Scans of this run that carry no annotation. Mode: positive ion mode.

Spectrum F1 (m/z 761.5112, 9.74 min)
strong (>30%): 727.507 728.007 728.503
medium (5-30%): 715.041 729.017 757.502 758.557 758.837 759.052 759.561 761.502
weak (<5%): 265.158 366.281 386.315 583.757 683.449 729.514 758.074

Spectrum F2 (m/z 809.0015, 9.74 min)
strong (>30%): 727.507 728.006
medium (5-30%): 723.058 725.026 725.533 726.030 726.529 728.509 729.008 729.517 807.063
weak (<5%): 115.113 231.191 723.551 727.023 804.575 805.108 806.942

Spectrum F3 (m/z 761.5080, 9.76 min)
strong (>30%): 727.507 728.008 728.511 761.499
medium (5-30%): 281.246 320.754 729.008 729.520 741.985 757.491 757.989 759.588
weak (<5%): 174.155 298.731 339.954 727.673 742.491 759.210

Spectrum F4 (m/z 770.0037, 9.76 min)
strong (>30%): 727.505 728.011 769.997
medium (5-30%): 107.969 115.115 231.195 282.204 285.809 420.306 716.034 727.340 728.513 729.018 729.510 735.507 735.987 736.503 767.563

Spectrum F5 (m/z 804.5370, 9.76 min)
strong (>30%): 722.548 723.051 725.026 725.532 727.509 728.009
medium (5-30%): 173.148 233.173 723.560 726.031 726.532 727.031 728.510 729.003 735.490 801.595 802.102 802.596

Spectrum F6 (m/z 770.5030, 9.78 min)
strong (>30%): 727.511 728.005 728.504 770.497
medium (5-30%): 85.879 140.965 577.477 659.775 720.445 727.340 729.002 729.514 735.498 736.001 736.487 736.998 745.495 746.970

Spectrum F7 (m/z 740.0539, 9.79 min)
strong (>30%): 736.567 737.071 737.571
medium (5-30%): 173.153 735.992 736.497 736.999 738.072 740.046
weak (<5%): 115.111 117.090 231.192 233.176 714.537 728.054 728.552 737.494 738.009

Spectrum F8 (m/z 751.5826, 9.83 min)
strong (>30%): 115.108 117.089 145.121 173.152 231.195 233.178 238.249 367.294 369.265 414.809 607.404 716.549 743.076 744.441 745.027 746.546 748.539 749.569

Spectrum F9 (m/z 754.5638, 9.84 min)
strong (>30%): 751.572 752.074 752.575
medium (5-30%): 115.110 117.088 173.153 175.132 175.957 270.223 291.222 328.260 445.323 727.509 728.017 743.563 750.575 751.092 752.238

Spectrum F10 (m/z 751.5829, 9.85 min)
strong (>30%): 115.110 117.091 145.121 173.153 175.133 231.193 554.901 743.052 743.562 744.049 744.108 745.546 749.793
medium (5-30%): 243.939 412.846 441.299 479.397 745.585

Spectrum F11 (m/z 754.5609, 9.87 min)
strong (>30%): 751.572 752.072 752.573 754.554
medium (5-30%): 115.111 117.090 173.151 233.172 743.619 744.063
weak (<5%): 93.044 175.130 175.954 226.953 487.317 533.383 668.396 743.054

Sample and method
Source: Homo sapiens
Acquired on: maXis
Sample: material: skin swab
Dataset: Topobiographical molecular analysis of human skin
